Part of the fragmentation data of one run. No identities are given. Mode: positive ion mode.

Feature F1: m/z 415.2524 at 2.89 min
strong (>30%): 202.1078 255.0672
medium (5-30%): 130.0467 162.0489 168.1149 196.0941 216.1235 229.1093 233.1768 244.0836 261.0835 262.0995 279.1153 328.1111

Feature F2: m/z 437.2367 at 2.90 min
strong (>30%): 437.2337
medium (5-30%): 96.0941 149.0238 175.0201 183.1080 202.0514 207.1486 211.1427 213.1220 218.0897 243.0945 245.0904 307.2446 435.1267

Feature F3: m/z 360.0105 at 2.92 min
strong (>30%): 193.1330 257.1519 358.1793
medium (5-30%): 116.0711 173.0913 174.1260 194.1386 207.1082 210.0036 211.1371 215.1302 245.1176 267.1718 304.0265

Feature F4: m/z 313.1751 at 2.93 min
strong (>30%): 193.1325
medium (5-30%): 166.1234 176.1060 194.1342 211.1452
weak (<5%): 167.1233 212.1470

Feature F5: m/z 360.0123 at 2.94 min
strong (>30%): 193.1294 358.1740
medium (5-30%): 123.0458 138.0519 153.1006 155.1247 157.0994 166.1200 211.1036 245.1141 249.1598 257.1343 296.1649 326.1729

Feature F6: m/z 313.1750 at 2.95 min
strong (>30%): 193.1305
medium (5-30%): 166.1278 167.0831 167.1098 167.1301 170.0891 176.1063 181.1448 187.0772 193.0864 194.1325 207.1450 221.0892 257.1447

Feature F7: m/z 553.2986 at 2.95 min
strong (>30%): 230.1125
medium (5-30%): 169.1347 181.0886 197.1292 209.0507 213.0854 215.1392 225.1226 231.1186 232.1224 262.9737 337.1109 422.1785 522.2676

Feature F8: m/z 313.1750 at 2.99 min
strong (>30%): 207.1490
medium (5-30%): 180.1384 190.1222 208.1522
weak (<5%): 225.1604

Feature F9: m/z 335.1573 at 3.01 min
strong (>30%): 247.1407 335.1567
medium (5-30%): 160.0769 220.8826 248.1289 293.1486 308.1380
weak (<5%): 136.0752 144.0999 146.0860 174.0173 208.1552 232.1289 263.1689

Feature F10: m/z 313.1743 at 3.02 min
strong (>30%): 207.1480
medium (5-30%): 180.1370 190.1196 208.1517
weak (<5%): 225.1572

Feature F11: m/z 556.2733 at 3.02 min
strong (>30%): 459.2166 556.2688
medium (5-30%): 213.1172 216.1177 362.1668 460.2331 486.2177 528.2778
weak (<5%): 197.0634 223.1488 230.0910 443.2229 512.2852 521.1678

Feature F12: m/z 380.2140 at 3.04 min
strong (>30%): 292.1998 380.2192
medium (5-30%): 165.0675 187.0071 188.0812 195.1251 202.1168 275.1570 293.1918 338.2201 346.1473 360.2752 378.2062
weak (<5%): 237.0349

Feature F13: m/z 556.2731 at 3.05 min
strong (>30%): 459.2215 556.2785
medium (5-30%): 231.0792 348.1841 362.1698 460.2330
weak (<5%): 144.0766 169.1442 170.1243 235.1049 243.1394 260.1947 352.1875 443.2345

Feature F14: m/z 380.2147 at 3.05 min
strong (>30%): 292.2004
medium (5-30%): 122.0674 131.0006 140.0702 180.0372 193.1327 213.1203 224.0542 246.0935 263.0850 276.1672 293.2025 294.1146 324.2097

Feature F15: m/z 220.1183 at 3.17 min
strong (>30%): 152.0576 164.0553
medium (5-30%): 108.0176 124.0736 125.0472 136.0591 140.9636 142.0154 153.0638 164.0900 192.1352 218.1697
weak (<5%): 144.0222

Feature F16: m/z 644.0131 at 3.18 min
strong (>30%): 602.0143
medium (5-30%): 144.0598 194.1161 195.1481 232.0475 393.9767 449.4835 498.2842 500.2140 518.6953 541.0073 541.9940 590.1938 599.9317

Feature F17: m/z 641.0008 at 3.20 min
strong (>30%): 602.0200
medium (5-30%): 95.0525 181.1318 186.9974 227.0964 251.1372 314.1486 412.0361 490.0790 503.1525 509.2419 540.0124 602.9949 603.0275

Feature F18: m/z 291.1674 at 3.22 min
strong (>30%): 100.0927 115.0400 123.0873 132.1034 151.0835 183.1514 185.0724 191.0619 198.0898 200.0772 218.0925 229.1027 269.0700 277.0809

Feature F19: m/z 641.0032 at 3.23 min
strong (>30%): 602.0234 603.0303
medium (5-30%): 257.0631 282.1432 291.1766 320.1934 322.9512 329.9953 372.1808 416.9787 460.1889 540.6706 563.6855 633.5087

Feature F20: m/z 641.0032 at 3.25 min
strong (>30%): 602.0219 603.0381 640.9937
medium (5-30%): 231.1320 310.9919 393.9773 400.0981 522.2747 530.2295 539.9976 566.8348 567.0421 601.2742 639.3851

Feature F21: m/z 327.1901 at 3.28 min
strong (>30%): 207.1488
medium (5-30%): 111.0549 152.1039 166.1251 180.1393 190.1202 193.1255 208.1538 211.1399 225.1590 271.1615
weak (<5%): 132.0826 226.1534 281.1835

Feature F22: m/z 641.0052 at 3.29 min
strong (>30%): 602.0300
medium (5-30%): 223.1212 298.0469 328.9777 382.1521 453.1129 562.0054 563.0214 566.7137 579.0952 595.2490 605.2659 617.9684 641.0015

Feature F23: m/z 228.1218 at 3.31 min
strong (>30%): 126.1276
medium (5-30%): 102.0896 130.0671 137.1439 139.0481 145.0780 146.0748 149.0770 151.0579 151.1208 182.1125 183.1142 201.0831 226.1258

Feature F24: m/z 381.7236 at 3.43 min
strong (>30%): 165.0993 182.1384 213.1379 218.0964 221.1369 225.0652 233.0681 247.1922 251.1096 291.1801 297.0285 308.1498 354.1671 379.2176

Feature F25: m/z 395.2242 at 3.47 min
strong (>30%): 133.0834 146.0898 159.0592 175.1138 197.0699 200.1354 276.1198 282.1332 342.2976
medium (5-30%): 185.0932 218.0529 225.1529 249.1479 318.9899

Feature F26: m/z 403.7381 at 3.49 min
strong (>30%): 133.0871 177.1121 381.7005
medium (5-30%): 130.0637 132.0776 145.0606 183.0899 187.1117 194.0514 205.0839 261.1447 262.0861 367.2203 381.2097

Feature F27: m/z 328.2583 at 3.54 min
strong (>30%): 145.1304 156.1346
medium (5-30%): 128.1027 145.0673 152.9934 171.1054 178.9926 197.0677 200.1026 201.1267 225.0892 250.1368 310.1934 311.2415

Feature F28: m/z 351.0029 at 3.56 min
strong (>30%): 105.0336 131.0834 142.0432 165.0913 194.1360 196.0894 213.1233 225.1002 254.1733 262.9898 304.1543 327.1155 332.1737 348.2314

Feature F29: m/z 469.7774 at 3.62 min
strong (>30%): 133.0855 177.1136 221.1409 284.1467 447.2269
medium (5-30%): 112.0380 116.1388 125.0957 134.0617 240.0881 257.1567 331.1723 380.2369 451.2327

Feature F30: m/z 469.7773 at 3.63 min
strong (>30%): 131.0697 133.0875 173.0970 179.0318 195.1123 311.1057 331.1946
medium (5-30%): 150.1023 170.0671 234.0935 242.1267 414.1548 433.4017 467.2715

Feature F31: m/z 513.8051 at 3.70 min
strong (>30%): 133.0854
medium (5-30%): 146.0909 155.0444 177.1077 190.1225 224.0308 240.1646 321.1185 344.1405 394.0991 397.2321 491.2649 505.3040 506.1210

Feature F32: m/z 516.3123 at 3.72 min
strong (>30%): 133.0858 177.1163
medium (5-30%): 102.0675 132.0184 144.0573 159.0931 214.1110 221.1391 232.1172 263.1275 344.1046 380.6686 455.2407 513.2966

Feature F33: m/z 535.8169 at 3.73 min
strong (>30%): 133.0859 177.1121
medium (5-30%): 144.0798 166.0901 175.0931 188.1003 210.1219 221.1420 243.1177 265.1552 327.1941 347.1677 388.0978 403.2143

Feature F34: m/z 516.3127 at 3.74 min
strong (>30%): 124.0759 133.0877 144.0654
medium (5-30%): 166.0850 169.0237 177.1137 227.0456 232.1149 259.0954 277.1046 284.9810 314.9980 337.1734 456.2334

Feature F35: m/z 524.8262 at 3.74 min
strong (>30%): 133.0852 177.1121
medium (5-30%): 146.0807 155.0957 183.1544 213.0885 299.1417 301.0916 325.1517 333.3844 363.0912 389.0784 410.2212 507.0794

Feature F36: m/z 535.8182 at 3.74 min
strong (>30%): 133.0872 141.1027 166.0857 168.1243 175.0796 177.1079 188.1003 199.0961 210.1166 221.1437 388.2027 391.1942 476.1776 533.2943

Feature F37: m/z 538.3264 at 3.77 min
strong (>30%): 133.0845 177.1112 535.2834
medium (5-30%): 111.0690 117.0900 127.0844 130.0651 161.0921 198.9568 213.1335 235.0785 256.0533 266.8757 325.2082

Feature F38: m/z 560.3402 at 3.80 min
strong (>30%): 133.0829 166.0932 177.1112 290.9649
medium (5-30%): 223.1656 238.1595 243.1518 261.9105 352.2040 390.8966 408.9100 424.0828 465.5326 551.2437

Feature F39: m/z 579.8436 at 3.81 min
strong (>30%): 107.0499 133.0872 177.1144 188.0930 221.1415 405.1717
medium (5-30%): 166.0891 229.0533 266.1097 290.2178 456.9927 482.0011 559.2451 571.3409

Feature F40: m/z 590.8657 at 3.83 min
strong (>30%): 133.0838 177.1087 221.1434
medium (5-30%): 133.1022 156.1356 167.1046 177.0540 205.0084 215.1386 241.0788 290.2228 349.1783 353.2087 557.2264

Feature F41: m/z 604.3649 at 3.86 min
strong (>30%): 133.0871 177.1093
medium (5-30%): 102.0667 132.8380 144.0788 146.0900 160.0942 175.0988 210.1218 260.1256 341.0388 367.0706 548.7103 601.8468

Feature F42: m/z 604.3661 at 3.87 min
strong (>30%): 133.0858
medium (5-30%): 102.0489 112.0879 113.0597 124.0832 126.0532 213.0513 371.1260 396.1279 425.1656 460.1259 487.5509 548.3479 552.1840

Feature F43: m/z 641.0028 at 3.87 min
strong (>30%): 177.1120 602.0168 641.0106
medium (5-30%): 133.0904 168.0013 179.1313 344.9955 463.1803 473.1684 524.2256 533.7073 557.5576 603.0577 639.4102

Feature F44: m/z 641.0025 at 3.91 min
strong (>30%): 602.0262
medium (5-30%): 142.9362 170.9957 221.1399 235.9675 286.9896 300.9860 335.0389 415.0790 432.4149 444.1763 487.0805 603.0447 640.9953

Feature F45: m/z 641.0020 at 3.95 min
strong (>30%): 602.0179
medium (5-30%): 297.1804 311.1926 320.0033 333.9597 396.1694 409.2007 457.0027 475.1638 560.1004 583.9140 586.0350 604.0276 641.0098

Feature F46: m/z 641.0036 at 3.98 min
strong (>30%): 602.0314
medium (5-30%): 142.1192 177.1330 192.0788 267.1240 299.0719 363.0019 371.2243 378.9578 415.9652 557.0812 579.3576 581.2889 603.0225

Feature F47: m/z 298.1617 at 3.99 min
strong (>30%): 280.1470 298.1621
medium (5-30%): 121.9791 128.0281 128.0579 128.1451 132.0203 155.9928 211.1174 222.1893 237.1991 244.1174 260.1162 284.1158

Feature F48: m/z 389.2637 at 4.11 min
strong (>30%): 219.1363 228.1544 240.1605 258.1713
medium (5-30%): 130.0505 144.0634 144.1002 166.1647 173.1286 194.1532 203.0699 272.1885 299.1048 343.2626

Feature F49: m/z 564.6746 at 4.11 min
strong (>30%): 102.0684 124.0793 133.0848 177.1069
medium (5-30%): 108.0841 134.0888 166.0864 175.0961 189.0863 208.1359 377.1089 382.6750 424.7107 458.2476

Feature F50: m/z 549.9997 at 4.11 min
strong (>30%): 107.0621 133.0865 177.1114
medium (5-30%): 139.0051 146.0931 213.0915 231.1624 256.0597 267.2055 277.2033 374.1699 381.1286 432.0550 484.9551

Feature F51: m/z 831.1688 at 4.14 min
strong (>30%): 210.1463
medium (5-30%): 211.1504 644.0170

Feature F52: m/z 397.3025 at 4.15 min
strong (>30%): 210.1467 381.2869
medium (5-30%): 116.0694 130.0967 158.0929 183.1122 211.1404 213.1538 227.1740 235.0819 239.1132 311.2293 364.2620 382.2786

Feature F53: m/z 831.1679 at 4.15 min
strong (>30%): 210.1457
medium (5-30%): 211.1477 644.0089

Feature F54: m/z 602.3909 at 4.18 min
strong (>30%): 235.1176 602.3890
medium (5-30%): 133.0845 236.1183 485.3151 503.3235 585.3930
weak (<5%): 236.1613 340.2274 351.1622 477.3582 504.3270 557.3869 558.4185

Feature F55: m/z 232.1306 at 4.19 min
strong (>30%): 151.0331
medium (5-30%): 98.9549 103.0538 105.0711 130.0979 137.0963 141.0604 149.0825 152.1010 170.1532 172.1146 186.0675 187.0413 232.1297

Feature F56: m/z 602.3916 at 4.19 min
strong (>30%): 235.1176 602.3929
medium (5-30%): 317.1237 485.3055 503.3266 556.3773 584.3718
weak (<5%): 134.0931 152.1044 166.0786 203.1109 229.1016 243.1737 531.9702

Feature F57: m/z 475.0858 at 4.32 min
strong (>30%): 139.9992 155.1192 155.9978 158.0121 170.0114 174.0040 188.0202 189.1206 201.1251 203.0988 206.0306 278.0510 429.3213 472.3665

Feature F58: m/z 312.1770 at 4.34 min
strong (>30%): 312.1781
medium (5-30%): 170.0125 184.0568 294.1626
weak (<5%): 103.0575 135.1185 146.0133 188.0183 200.0966 207.0342 213.0569 229.1440 239.0989 250.1058

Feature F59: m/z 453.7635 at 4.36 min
strong (>30%): 309.1665
medium (5-30%): 120.0639 144.0659 170.0109 206.0295 212.0983 230.1051 245.1073 285.1640 294.1619 298.1329 300.1667 309.6672 316.1479

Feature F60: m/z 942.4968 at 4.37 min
strong (>30%): 301.0702
medium (5-30%): 146.0873 200.0192 218.0300 302.0844 382.1365 384.1241 399.2964 406.1435 415.1132 429.1877 430.1915 651.3060 655.3083

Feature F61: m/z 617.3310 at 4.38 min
strong (>30%): 188.0240 206.0334 231.0294 245.0455 263.0638 273.0392 331.9575 415.1763 416.1824 445.1803 457.9985 472.7354 540.0115 557.3073

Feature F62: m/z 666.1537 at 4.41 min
strong (>30%): 622.0273
medium (5-30%): 133.0844 623.0352
weak (<5%): 102.0664 177.1086

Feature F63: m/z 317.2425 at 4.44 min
strong (>30%): 144.0647 222.1836 238.2535 282.2029
medium (5-30%): 102.0518 125.0951 177.1356 194.1919 239.2250 282.0707 282.1278 298.2524 299.2663 300.2189

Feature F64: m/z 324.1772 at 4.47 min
strong (>30%): 324.1747
medium (5-30%): 113.9853 129.0359 147.1136 234.1490 237.1446 274.1160 286.1283 287.1370 292.1208 293.1275 304.1515 306.1835 311.1384

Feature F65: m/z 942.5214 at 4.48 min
strong (>30%): 427.1761 581.3117 611.3219 641.3342
medium (5-30%): 324.1783 395.1850 457.1826 490.7411 491.2387 549.3195 582.3145 612.3220 642.3354 643.3369

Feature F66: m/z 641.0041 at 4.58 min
strong (>30%): 133.0831 166.0891 602.0258
medium (5-30%): 102.0647 177.1135 188.1003 218.1041 298.1283 322.0122 343.8461 362.1395 604.3242 609.8125 638.6884

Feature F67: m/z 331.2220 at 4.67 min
strong (>30%): 130.0831 135.1160 142.0829 147.1092 240.1571
medium (5-30%): 97.0638 98.0945 153.1229 196.1681 212.1590 228.1588 234.1419 241.1599 258.1724

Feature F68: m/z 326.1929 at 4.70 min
strong (>30%): 326.1920
medium (5-30%): 99.9771 112.0100 130.0888 147.0884 152.1043 156.1368 184.1289 225.1225 250.1551 252.0630 272.1269 288.1422 294.1785

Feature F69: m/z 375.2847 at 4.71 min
strong (>30%): 115.0844 116.0684 174.0741 357.2723
medium (5-30%): 107.0826 128.0695 141.0672 159.0773 175.0797 224.1978 259.1771 321.2617 339.2591 340.2552

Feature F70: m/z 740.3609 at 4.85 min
strong (>30%): 425.1554
medium (5-30%): 338.1929 426.1609
weak (<5%): 427.1591

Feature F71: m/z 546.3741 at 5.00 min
strong (>30%): 254.1740
medium (5-30%): 102.0552 211.1796 253.1896 255.1781 271.1985 272.1855 289.2105
weak (<5%): 119.0799 212.1643 239.1738 240.1568 546.3749

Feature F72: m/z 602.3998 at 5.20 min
strong (>30%): 240.1600 284.1827 301.2099 602.3968
medium (5-30%): 106.0461 149.0911 153.1251 228.1584 238.1842 266.1790 285.1916 319.2209 397.3307 541.3436

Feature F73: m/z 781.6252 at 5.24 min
strong (>30%): 385.3153 397.3164
medium (5-30%): 386.3171 398.3168

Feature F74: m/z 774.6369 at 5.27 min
strong (>30%): 385.3160 386.3199 387.3207
medium (5-30%): 115.0843 351.2979 369.3081 388.3217

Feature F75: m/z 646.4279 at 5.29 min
strong (>30%): 240.1582 258.1677 646.4240
medium (5-30%): 153.1268 173.1283 219.1328 228.1570 230.1741 241.1597 254.1732 325.2498 371.2521 389.2643 600.4224

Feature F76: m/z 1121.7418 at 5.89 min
strong (>30%): 258.1694 276.1802 286.2001 304.2101 543.3633 561.3736
medium (5-30%): 106.0482 230.1744 258.2046 287.2013 290.1967 439.3646 544.3668 562.3729

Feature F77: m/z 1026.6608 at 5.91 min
strong (>30%): 325.2726 466.2891
medium (5-30%): 216.0610 258.1682 286.1973 294.2739 304.2082 326.2751 405.2354 439.3581 440.3645 448.2804 467.2950 561.3691

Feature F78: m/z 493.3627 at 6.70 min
strong (>30%): 193.1326
medium (5-30%): 166.1217 194.1337 211.1419 257.1494

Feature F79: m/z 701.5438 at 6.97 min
strong (>30%): 350.2656 374.2652
medium (5-30%): 351.2704 352.2854 375.2701 376.2779
weak (<5%): 235.2040 306.2758

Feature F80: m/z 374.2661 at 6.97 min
strong (>30%): 118.0846 132.1063 374.2668
medium (5-30%): 99.0751 109.0945 124.0787 133.1090 178.0864 206.9835 243.1743 275.1967 314.2422 320.2448 329.2646

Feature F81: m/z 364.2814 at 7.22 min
strong (>30%): 364.2798
medium (5-30%): 140.0663
weak (<5%): 109.1016 203.0526 207.1392 209.1283 238.0371 283.2581 298.2448 308.2321 344.2522 350.2375 350.3726 362.3799

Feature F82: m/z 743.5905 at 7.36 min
strong (>30%): 376.2816
medium (5-30%): 377.2841 390.2972 391.2994

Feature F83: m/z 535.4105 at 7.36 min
strong (>30%): 207.1481
medium (5-30%): 180.1383 208.1516 225.1593 271.1640
weak (<5%): 226.1626

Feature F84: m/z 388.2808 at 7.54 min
strong (>30%): 132.1022 388.2821
medium (5-30%): 95.0902 96.0881 111.1169 112.0880 130.0864 133.1028 142.0146 273.2385 282.2752 310.2722 338.2295 386.3859

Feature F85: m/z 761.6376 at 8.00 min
strong (>30%): 184.0711 392.3116
medium (5-30%): 390.2963 393.3142
weak (<5%): 391.2997

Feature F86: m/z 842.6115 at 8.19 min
strong (>30%): 240.1591 258.1698 276.1802 282.2783 310.2735
medium (5-30%): 106.0487 230.1750 241.1630 259.1730 311.2776 515.3353 516.3370 533.3427 567.4410

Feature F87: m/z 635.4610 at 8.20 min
strong (>30%): 280.1507 308.1811 350.2648 378.2951 577.5291 635.4583
medium (5-30%): 152.0320 284.1869 294.1680 309.1819 351.2697 379.2982 437.2988 563.5143

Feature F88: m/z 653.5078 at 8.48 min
strong (>30%): 130.0487 144.0642 280.1888 282.2035 298.2004 300.2159 308.2940 312.3260 357.3098 591.5448 651.5707
medium (5-30%): 120.0650 286.1997 592.5476

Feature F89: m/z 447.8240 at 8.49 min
strong (>30%): 240.1602 266.1749
medium (5-30%): 95.0880 106.0490 161.1319 179.1420 194.1526 241.1618 258.1639 259.1710 276.1797 284.1850 354.2950 363.2153

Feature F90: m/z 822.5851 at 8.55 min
strong (>30%): 240.1580 258.1692 497.3205
medium (5-30%): 106.0486 212.1645 222.1467 241.1611 276.1781 280.2631 308.2583 469.2909 498.3238 515.3328 516.3379

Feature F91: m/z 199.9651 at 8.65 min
strong (>30%): 165.9772 166.9859
medium (5-30%): 167.9902 168.9808

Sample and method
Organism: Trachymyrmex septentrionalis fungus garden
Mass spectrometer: maXis
Method: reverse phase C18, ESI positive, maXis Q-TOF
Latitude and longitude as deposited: 34.92 N, 79.35 W
Material: fungus garden
Extract: dichloromethane-methanol 2:1
Project: IIN - Fungus-growing T. septentrionalis Gardens Extracts LC-MS/MS
Tags: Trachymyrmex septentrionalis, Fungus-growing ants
